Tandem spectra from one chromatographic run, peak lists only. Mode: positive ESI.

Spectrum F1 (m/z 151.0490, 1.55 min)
above 60% of base peak at m/z 113.9641.
25-60% at m/z 123.0447,72.9372,133.0300.
5-25% at m/z 111.9682,124.0459,77.0395,95.0501,135.0434.
below 5% at m/z 107.0491,132.9411,111.9829,125.0619,70.9582,94.0662,79.0544,102.9319,140.0385.

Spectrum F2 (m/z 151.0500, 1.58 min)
above 60% of base peak at m/z 113.9642.
25-60% at m/z 72.9373.
5-25% at m/z 123.0427,111.9701,70.9430.
below 5% at m/z 133.0282,123.0511,132.9418,135.9293,70.9570,102.9301,71.9530,136.0430,135.0420,87.9035.

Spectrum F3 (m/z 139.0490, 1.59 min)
above 60% of base peak at m/z 98.9617,102.0130.
25-60% at m/z 100.9571,76.9984,121.0287,86.0023,98.9839,111.0451.
5-25% at m/z 97.9976,79.0191,120.0239,80.9465,97.9688,93.0322,116.0065,115.0538,95.0496,110.0656.

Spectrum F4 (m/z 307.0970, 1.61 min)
above 60% of base peak at m/z 139.0395.
5-25% at m/z 181.0504,163.0386,230.9148,140.0425,151.0400.
below 5% at m/z 169.0489,247.0594,195.0665,123.0450,243.1707,205.0490,212.9090.

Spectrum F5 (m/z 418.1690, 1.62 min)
above 60% of base peak at m/z 250.1079.
5-25% at m/z 205.0495,400.1389,251.1115,262.1071,327.0881,177.0554.
below 5% at m/z 355.0804,274.1085,139.0395,206.0527,263.1096,401.1431,229.0523.

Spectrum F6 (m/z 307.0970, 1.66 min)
above 60% of base peak at m/z 139.0393,243.1708.
25-60% at m/z 215.1390.
5-25% at m/z 84.0815,230.9166,181.0508,244.1712,140.0434,163.0403,216.1449,151.0395,169.0483.
below 5% at m/z 228.9917,195.0655,84.0436,164.9894,163.0309,139.0055.

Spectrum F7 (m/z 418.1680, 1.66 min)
above 60% of base peak at m/z 250.1071.
5-25% at m/z 205.0490,262.1088,400.1386,251.1098,327.0872,177.0525,401.1372,418.1624.
below 5% at m/z 319.0820,355.0872,139.0398,274.1048,289.0345,377.0836.

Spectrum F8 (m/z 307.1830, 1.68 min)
above 60% of base peak at m/z 139.0396.
25-60% at m/z 243.1720,215.1382.
5-25% at m/z 230.9168,84.0810,114.0926,249.0388,140.0421,163.0414,181.0541,231.0258,169.0479,244.1794.
below 5% at m/z 147.0454,84.0459,151.0356,216.1380,181.0445.

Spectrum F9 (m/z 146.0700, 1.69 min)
above 60% of base peak at m/z 118.0652.
25-60% at m/z 114.9870,134.9209,119.0498,91.0557,89.9401,79.0211,112.9566,123.9939.
5-25% at m/z 105.9552,128.9501,108.0162,96.9623,105.9832,72.9335,84.0465,86.0984,103.9538.

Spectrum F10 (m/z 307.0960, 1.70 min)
above 60% of base peak at m/z 139.0394.
25-60% at m/z 249.0397,230.9142.
5-25% at m/z 221.0414,163.0410,250.0395,231.0256,158.0864,203.0326,181.0492,261.0376,140.0450.
below 5% at m/z 114.0924,233.0416,243.1741,247.0650,265.1210,123.0416.

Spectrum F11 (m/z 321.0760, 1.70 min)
above 60% of base peak at m/z 139.0397.
25-60% at m/z 183.0291.
5-25% at m/z 275.0564,303.0470,257.0467,151.0390,229.0493,125.0244,153.0180,155.0345,150.0312,137.0226,305.0658,179.0367,163.0406,140.0426,287.0563,112.0755.

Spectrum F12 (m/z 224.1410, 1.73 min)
above 60% of base peak at m/z 165.0552.
25-60% at m/z 93.0713,121.0663.
5-25% at m/z 166.0564,79.0539,141.9601,101.9492,97.9687.
below 5% at m/z 177.0578,122.0678,116.9597,148.9577,119.0538,182.9640,137.9626,140.9565,94.0757,138.9742.

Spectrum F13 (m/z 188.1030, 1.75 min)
above 60% of base peak at m/z 144.0454,128.0712.
25-60% at m/z 172.0408.
5-25% at m/z 162.0553,150.9521,145.0483,132.9402,100.0396,129.0750.
below 5% at m/z 146.0594,115.0401,100.0756,135.9281,170.0824,102.9309,117.9177.

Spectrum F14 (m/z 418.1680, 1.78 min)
above 60% of base peak at m/z 250.1074.
5-25% at m/z 400.1410,205.0487,139.0393,251.1096,319.0871,252.0849,262.1097,327.0872,177.0570,223.0605,355.0854.
below 5% at m/z 274.1036,401.1430,217.0489,263.1108,206.0451,257.0799.

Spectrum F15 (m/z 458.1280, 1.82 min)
above 60% of base peak at m/z 139.0394.
25-60% at m/z 320.0765,288.0860,138.0557.
5-25% at m/z 153.0194,180.0668,321.0795,140.0416,163.0413,150.0578.
below 5% at m/z 168.0590,289.0921,306.1013,162.0589,332.0780,139.0608,333.0607.

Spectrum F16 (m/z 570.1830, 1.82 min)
above 60% of base peak at m/z 250.1073,262.1078.
25-60% at m/z 400.1403.
5-25% at m/z 251.1098,263.1139,235.0601,205.0514,401.1442,153.0199.
below 5% at m/z 238.1090,206.0584,415.9919,355.0934,402.1541,252.1146,418.1540,245.0410,206.0462.

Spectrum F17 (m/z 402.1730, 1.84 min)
above 60% of base peak at m/z 250.1080.
25-60% at m/z 205.0509.
5-25% at m/z 262.1044,251.1097,384.1465,177.0533,311.0926,257.1485,252.0825,274.1122,384.1294,139.0387,386.1528,153.0180.
below 5% at m/z 263.1104,229.0488,247.0550,359.1570.

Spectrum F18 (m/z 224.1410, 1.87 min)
above 60% of base peak at m/z 165.0558.
25-60% at m/z 121.0660,93.0705.
5-25% at m/z 97.9692,166.0579,79.0550,141.9558,101.9501,119.0493.
below 5% at m/z 58.0643,113.9646,161.1057,114.0927,91.0558,122.0697,141.9368,177.0623,134.0974.

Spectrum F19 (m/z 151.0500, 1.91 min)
above 60% of base peak at m/z 123.0451,113.9648.
25-60% at m/z 133.0297,72.9375.
5-25% at m/z 135.0445,105.0345,124.0487,95.0495,125.0600,77.0390,107.0502.
below 5% at m/z 79.0546,67.0560,134.0332,111.9692,70.9419,135.0929.

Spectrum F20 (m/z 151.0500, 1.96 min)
above 60% of base peak at m/z 113.9639.
25-60% at m/z 72.9372.
5-25% at m/z 123.0452,133.0295,111.9680,123.0934,135.0941.
below 5% at m/z 105.0350,125.0211,70.9424,109.0769,67.0534,70.9579,88.0030,135.0449.

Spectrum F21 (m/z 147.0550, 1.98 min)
above 60% of base peak at m/z 119.0498.
25-60% at m/z 91.0550.
5-25% at m/z 120.0533.
below 5% at m/z 123.0441,92.0583,114.9876.

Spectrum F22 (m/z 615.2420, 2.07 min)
above 60% of base peak at m/z 250.1081.
25-60% at m/z 262.1086,570.1613,400.1399.
5-25% at m/z 571.1632,251.1100,263.1108,401.1451.
below 5% at m/z 205.0487,139.0408,157.1360,327.0873.

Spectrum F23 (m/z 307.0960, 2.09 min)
above 60% of base peak at m/z 139.0399.
25-60% at m/z 112.0769.
5-25% at m/z 214.0747,166.0831,163.0399,181.0506,182.0480,140.0423,151.0414.
below 5% at m/z 195.9387,293.1191,113.0794,182.9963,196.0288,247.0667,230.9166,223.0637,165.9421.

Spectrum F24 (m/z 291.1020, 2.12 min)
above 60% of base peak at m/z 139.0395.
25-60% at m/z 150.1109,123.0453.
5-25% at m/z 165.0549,207.0659,147.0450,140.0419,149.1098,118.0845,112.0763,151.1126.
below 5% at m/z 249.0803,163.0394,124.0473,167.0353,275.0562,233.0464,151.0391.

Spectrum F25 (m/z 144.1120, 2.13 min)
above 60% of base peak at m/z 112.0764.
25-60% at m/z 84.0812.
5-25% at m/z 84.0446,71.0499,119.0505,113.0796,91.0552.
below 5% at m/z 99.0443.

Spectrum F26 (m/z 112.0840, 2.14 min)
above 60% of base peak at m/z 84.0452.
5-25% at m/z 72.9372,84.0804,56.0503.
below 5% at m/z 89.0364,85.0510,69.0593,82.0676,84.0241,70.0622.

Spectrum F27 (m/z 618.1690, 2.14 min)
above 60% of base peak at m/z 301.0715,471.0924.
25-60% at m/z 319.0804.
5-25% at m/z 472.0957,163.0402,302.0749,320.0847,151.0407,321.0576,601.1537.
below 5% at m/z 303.0748,175.0402,148.0584,153.0154,321.0865,473.0973,602.1682.

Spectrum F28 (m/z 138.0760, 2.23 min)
above 60% of base peak at m/z 110.0721.
25-60% at m/z 83.0605.
5-25% at m/z 122.0244,98.9614,123.0429,69.0451,94.0299,109.0406,111.0567,111.0746,100.9564,112.0384,86.0046.
below 5% at m/z 97.0392,120.0438,98.9838,97.9691,98.0198.

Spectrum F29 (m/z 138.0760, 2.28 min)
above 60% of base peak at m/z 110.0712.
25-60% at m/z 98.9622,83.0604.
5-25% at m/z 69.0456,98.9839,123.0418,111.0748,109.0380,100.9572,121.0300,86.0055,96.9605,93.0320,65.0373,112.0462,79.0207,116.0033,111.0503.

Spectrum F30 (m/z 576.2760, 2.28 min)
above 60% of base peak at m/z 433.1129,250.1068.
25-60% at m/z 402.1524,409.0896,427.0989.
5-25% at m/z 457.1045,289.0714,541.1335,247.0593,139.0393,287.0533,291.0871,127.0401,397.0979,415.0935,384.1440,313.0725,559.1446.

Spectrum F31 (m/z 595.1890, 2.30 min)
above 60% of base peak at m/z 457.1128.
25-60% at m/z 559.1441,577.1559,541.1337,475.1232,409.0915,427.1020,458.1164.
5-25% at m/z 511.1239,439.1015,379.0811,481.1132,523.1234,499.1233,421.0916,355.0820,529.1345,325.0710.

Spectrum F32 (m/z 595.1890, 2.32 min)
above 60% of base peak at m/z 457.1119.
25-60% at m/z 559.1437,577.1545,427.1023,409.0919,475.1257,541.1323,458.1160,511.1252,379.0814.
5-25% at m/z 433.1099,439.1017,499.1238,481.1102,421.0910,355.0824,523.1197,325.0702.

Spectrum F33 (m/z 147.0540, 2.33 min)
above 60% of base peak at m/z 119.0500.
25-60% at m/z 91.0550.
5-25% at m/z 120.0533.
below 5% at m/z 92.0580,119.0807.

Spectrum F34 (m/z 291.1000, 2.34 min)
above 60% of base peak at m/z 139.0397.
25-60% at m/z 123.0452.
5-25% at m/z 165.0551,147.0451,207.0657,140.0439,124.0478.
below 5% at m/z 273.0786,151.0397,169.0504,179.0721,163.0412,161.0617,148.0488,166.0591,249.0764,231.1148.

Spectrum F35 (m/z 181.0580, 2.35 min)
above 60% of base peak at m/z 97.9693.
25-60% at m/z 141.9591.
5-25% at m/z 140.9611,135.0881,163.0854,100.9564,100.9349,98.9664,138.9989,113.9650,165.0188,139.0393,153.0574,98.9584.
below 5% at m/z 163.0362,84.0459,135.0394,96.9734.

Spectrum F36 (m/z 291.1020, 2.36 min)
above 60% of base peak at m/z 139.0400.
25-60% at m/z 123.0450.
5-25% at m/z 165.0557,147.0451,207.0658,140.0432.
below 5% at m/z 139.0746,124.0484,151.0396,273.0759,169.0504,249.0762,163.0395,161.0611,179.0711,166.0590,208.0690.

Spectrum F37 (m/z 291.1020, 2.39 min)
above 60% of base peak at m/z 139.0398.
25-60% at m/z 123.0448.
5-25% at m/z 165.0555,147.0448,207.0655,140.0431.
below 5% at m/z 124.0481,151.0395,139.0737,169.0503,273.0760,249.0757,163.0392,161.0603,166.0586,179.0708.

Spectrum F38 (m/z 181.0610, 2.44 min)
above 60% of base peak at m/z 97.9698.
25-60% at m/z 141.9593.
5-25% at m/z 163.0400,98.9633,181.0599,165.0177,135.0428,139.0399,100.9311,95.9738,99.9700,113.9634,139.0018,139.9874.
below 5% at m/z 142.9586,56.9413,145.0267,135.0882.

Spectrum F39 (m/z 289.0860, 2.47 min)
above 60% of base peak at m/z 139.0399.
5-25% at m/z 123.0453,163.0382,165.0549,205.0488,140.0424,207.0654,151.0407,147.0454.
below 5% at m/z 179.0694,208.9748,271.0594,206.9724.

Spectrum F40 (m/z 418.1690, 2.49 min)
above 60% of base peak at m/z 250.1077,400.1383.
25-60% at m/z 262.1077,327.0863.
5-25% at m/z 355.0812,205.0497,251.1107,274.1073,139.0391,401.1416,229.0493,263.1113,217.0497,177.0551,328.0890,373.0908,112.0760.
below 5% at m/z 356.0855.

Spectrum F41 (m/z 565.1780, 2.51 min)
above 60% of base peak at m/z 427.1027,511.1241,529.1344,547.1449,409.0917.
25-60% at m/z 481.1134,499.1236,469.1127,457.1110,397.0921,445.1113,379.0815,493.1133,530.1379,451.1033,512.1270,428.1056.
5-25% at m/z 548.1486.

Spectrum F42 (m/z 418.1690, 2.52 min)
above 60% of base peak at m/z 250.1080.
5-25% at m/z 205.0498,400.1389,251.1112,262.1077,327.0862.
below 5% at m/z 355.0805,274.1075,177.0542,401.1433,263.1106,229.0499,139.0386.

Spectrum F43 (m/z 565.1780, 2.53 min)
above 60% of base peak at m/z 427.1032,409.0926,511.1244.
25-60% at m/z 529.1348,481.1131,499.1248,547.1457.
5-25% at m/z 428.1065,379.0825,512.1268,391.0819,410.0957,530.1384,475.1159,493.1127,445.1073,457.1103,548.1474.

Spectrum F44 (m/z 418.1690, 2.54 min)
above 60% of base peak at m/z 250.1079.
5-25% at m/z 205.0499,400.1399,251.1125,262.1068,327.0885,355.0797,139.0403.
below 5% at m/z 177.0542,229.0492,274.1078,112.0759,401.1415,252.1129,206.0522,217.0506.

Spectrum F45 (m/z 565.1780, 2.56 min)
above 60% of base peak at m/z 427.1030,511.1240,409.0923,529.1339.
25-60% at m/z 547.1440,481.1136,499.1237,379.0822,428.1068,457.1106.
5-25% at m/z 512.1279,493.1133,469.1126,397.0915,445.1097,391.0810,530.1384,410.0941.

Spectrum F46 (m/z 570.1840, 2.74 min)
above 60% of base peak at m/z 250.1074.
25-60% at m/z 262.1073.
5-25% at m/z 400.1404,251.1095,205.0480,263.1107.
below 5% at m/z 238.1069,355.0834,217.0521,139.0381,113.0719,401.1495,177.0536,153.0185,206.0497.

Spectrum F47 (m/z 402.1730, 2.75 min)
above 60% of base peak at m/z 250.1068.
25-60% at m/z 384.1451,205.0498,262.1088.
5-25% at m/z 251.1118,339.0849,177.0545,385.1517,274.1089,311.0910,205.0131,139.0413,229.0489,234.1096,237.0385,123.0446.
below 5% at m/z 264.1258,189.0552.

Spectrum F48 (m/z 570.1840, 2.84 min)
above 60% of base peak at m/z 262.1076,400.1383.
5-25% at m/z 355.0803,250.1071,401.1422,263.1107,238.1074,327.0862,217.0499,356.0840.
below 5% at m/z 139.0392,418.1506,251.1105,264.1118,205.0505,337.0710,402.1453,328.0914.

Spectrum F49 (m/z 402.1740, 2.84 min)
above 60% of base peak at m/z 250.1080,384.1436,262.1082.
5-25% at m/z 205.0504,274.1076,311.0921,339.0858,123.0444,251.1109,385.1482,229.0496,263.1107,177.0562,217.0471,357.0937.
below 5% at m/z 312.0951,329.1004,386.1472.

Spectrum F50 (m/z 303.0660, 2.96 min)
above 60% of base peak at m/z 208.9773.
25-60% at m/z 139.0418,123.0440,153.0203.
5-25% at m/z 273.0743,151.0392,221.9811,163.0411,164.9888,222.9649,274.0738,226.9898,216.9598,245.0692,180.9563,247.0646,287.0673,250.0044.

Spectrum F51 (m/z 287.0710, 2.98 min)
above 60% of base peak at m/z 139.0399,153.0195,121.0298.
25-60% at m/z 163.0398.
5-25% at m/z 123.0441,151.0409,206.9338,168.9187,154.0237,206.9736,205.0492,165.0491,179.0698.
below 5% at m/z 127.0366,140.0440,163.0727,172.0967,147.0489.

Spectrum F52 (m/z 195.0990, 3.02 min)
above 60% of base peak at m/z 138.0667.
25-60% at m/z 113.9643.
5-25% at m/z 179.1070,135.0439,72.9373,110.0712,139.0699,135.1180,121.1008,177.1654.
below 5% at m/z 107.0870,133.1016,165.0216,111.0781,71.9504,139.0612,161.0968,99.0796.

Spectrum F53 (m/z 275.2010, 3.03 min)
above 60% of base peak at m/z 202.1246.
25-60% at m/z 131.0501,219.1501,258.1608,201.1386,244.1434,129.1024,139.0387.
5-25% at m/z 128.1172,195.9363,193.9307,165.9391,259.1603,144.0801,114.1034,203.1282,177.1656,197.9401.

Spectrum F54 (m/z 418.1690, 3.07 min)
above 60% of base peak at m/z 250.1084,400.1396.
25-60% at m/z 262.1087,327.0853.
5-25% at m/z 355.0816,205.0507,139.0390,274.1074,401.1429,251.1107,229.0501,217.0500,328.0884,373.0938,345.0966,177.0553.
below 5% at m/z 263.1119,356.0857.

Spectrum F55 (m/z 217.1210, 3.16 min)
above 60% of base peak at m/z 155.0714,173.0816.
25-60% at m/z 111.0448.
5-25% at m/z 83.0493,156.0744,101.0608,199.0974,174.0846.
below 5% at m/z 127.0760,89.0609,112.0490,129.0554,85.0657,83.0863.

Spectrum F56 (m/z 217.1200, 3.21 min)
above 60% of base peak at m/z 177.0916.
5-25% at m/z 155.0714,173.0805,111.0442,134.9588,136.9352.
below 5% at m/z 158.0605,199.0963,175.0769,83.0503.

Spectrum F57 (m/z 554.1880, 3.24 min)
above 60% of base peak at m/z 262.1068,250.1073.
25-60% at m/z 384.1430.
5-25% at m/z 339.0878,263.1119,251.1084,217.0480,385.1502,205.0495,153.0182,311.0915.
below 5% at m/z 123.0428,139.0391,312.0987,340.0887,355.0444,154.0203,191.1032.

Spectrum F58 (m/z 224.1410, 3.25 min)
above 60% of base peak at m/z 165.0550.
25-60% at m/z 93.0701,121.0654.
5-25% at m/z 97.9679,79.0547,141.9577,101.9511,163.0736,166.0559,158.9969,119.0512.
below 5% at m/z 94.0747,141.9359,182.9639,113.9630,107.0879,186.0720,122.0674.

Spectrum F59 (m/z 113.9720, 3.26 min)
above 60% of base peak at m/z 77.0413.
5-25% at m/z 90.9991,89.0368,72.9383,72.0837,71.0334.
below 5% at m/z 91.0496,58.0642,75.0263,65.0359,58.0863.

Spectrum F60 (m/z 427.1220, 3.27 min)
above 60% of base peak at m/z 107.0498,139.0400.
25-60% at m/z 153.0191.
5-25% at m/z 275.0919,257.0798,108.0531,140.0434,149.0602.
below 5% at m/z 151.0393,276.0941,154.0229.

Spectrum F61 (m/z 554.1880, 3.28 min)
above 60% of base peak at m/z 250.1076.
5-25% at m/z 262.1083,251.1094,384.1449,205.0498,263.1108.
below 5% at m/z 385.1468,177.0543,339.0840.

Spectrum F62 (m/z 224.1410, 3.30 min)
above 60% of base peak at m/z 165.0553.
25-60% at m/z 93.0701,121.0662.
5-25% at m/z 97.9701,166.0607,141.9593,101.9499,79.0546,119.0489.
below 5% at m/z 94.0760,122.0718,60.0804,150.9501,91.0521,142.9777,58.0675,165.0838.

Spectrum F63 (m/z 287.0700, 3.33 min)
above 60% of base peak at m/z 139.0394.
5-25% at m/z 163.0393,205.0492,153.0181,151.0399,179.0710,140.0435.
below 5% at m/z 147.0462,159.0131,271.0615,164.0413,162.0308,165.0569,123.0451,231.0642,247.0605,111.0061,249.0469.

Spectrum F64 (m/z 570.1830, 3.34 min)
above 60% of base peak at m/z 262.1086.
25-60% at m/z 400.1382.
5-25% at m/z 355.0815,263.1092,250.1078,401.1439,238.1086,327.0875,217.0515,139.0398.
below 5% at m/z 356.0818,333.0822,239.1107,418.1422,328.0892,205.0511,337.0696,189.0540.

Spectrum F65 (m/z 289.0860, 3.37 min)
above 60% of base peak at m/z 139.0398.
25-60% at m/z 205.0497.
5-25% at m/z 163.0395,140.0428,179.0706,151.0392,247.0595,271.0622.
below 5% at m/z 164.0421,111.0067,229.0525,206.0525,123.0462,147.0432,248.0649.

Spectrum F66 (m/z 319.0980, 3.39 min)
above 60% of base peak at m/z 167.0345.
5-25% at m/z 147.0458,165.0548,123.0444,168.0369.
below 5% at m/z 197.0466,165.0199,119.0490,166.0556.

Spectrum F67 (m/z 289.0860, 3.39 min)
above 60% of base peak at m/z 139.0394.
25-60% at m/z 205.0508.
5-25% at m/z 163.0403,140.0421,151.0392,179.0699.
below 5% at m/z 123.0433,271.0584,229.0470,247.0654,111.0074,147.0447,165.0877,247.0519.

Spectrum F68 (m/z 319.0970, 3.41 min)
above 60% of base peak at m/z 167.0345.
25-60% at m/z 147.0437.
5-25% at m/z 165.0538,123.0447,131.0526,168.0363,119.0470,153.0172,163.0365.
below 5% at m/z 179.0318,181.0486,166.9700,112.0723,240.9561,174.9630,197.0519,91.0547,221.1029.

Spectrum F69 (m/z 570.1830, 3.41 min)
above 60% of base peak at m/z 250.1079.
25-60% at m/z 262.1076.
5-25% at m/z 400.1385,251.1111,205.0493,263.1109,401.1429.
below 5% at m/z 355.0805,238.1083,217.0497,177.0541,252.1121,327.0859.

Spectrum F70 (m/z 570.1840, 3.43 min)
above 60% of base peak at m/z 250.1073,262.1075.
5-25% at m/z 400.1385,251.1108,205.0500,263.1107,355.0812,238.1081,401.1439.
below 5% at m/z 327.0851,217.0494,177.0543.

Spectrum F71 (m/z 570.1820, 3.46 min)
above 60% of base peak at m/z 262.1076.
25-60% at m/z 400.1381.
5-25% at m/z 355.0811,250.1076,263.1107,238.1075,401.1421,327.0866,217.0506,139.0405,356.0848.
below 5% at m/z 239.1087,264.1163,251.1128,205.0501,328.0887,402.1485,189.0536.

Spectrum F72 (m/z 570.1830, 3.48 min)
above 60% of base peak at m/z 262.1080.
25-60% at m/z 400.1387.
5-25% at m/z 355.0814,238.1070,263.1101,401.1423,327.0863,250.1068,217.0501,139.0403,356.0841.
below 5% at m/z 189.0565,337.0689,328.0915,264.1137,251.1132,402.1444,205.0487.

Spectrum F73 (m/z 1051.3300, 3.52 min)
above 60% of base peak at m/z 309.0972.
25-60% at m/z 147.0453,303.0512.
5-25% at m/z 310.1011,441.1377,279.0885,145.0499,304.0519,293.0991,311.1047,291.0848,163.0598,129.0555,85.0251.
below 5% at m/z 148.0497,455.1562,279.1087,147.0701.

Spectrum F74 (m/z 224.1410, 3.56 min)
above 60% of base peak at m/z 165.0547.
25-60% at m/z 93.0712,121.0654.
5-25% at m/z 97.9690,101.9500,166.0582,79.0546,119.0486.
below 5% at m/z 141.9670,163.0713,141.9579,91.0573,138.9763,94.0725,60.0814,182.9617,77.0388,142.9753.

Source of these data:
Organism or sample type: Camellia sinensis
Study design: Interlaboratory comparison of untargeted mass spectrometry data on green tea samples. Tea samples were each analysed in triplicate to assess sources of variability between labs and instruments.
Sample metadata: material: green tea
Title: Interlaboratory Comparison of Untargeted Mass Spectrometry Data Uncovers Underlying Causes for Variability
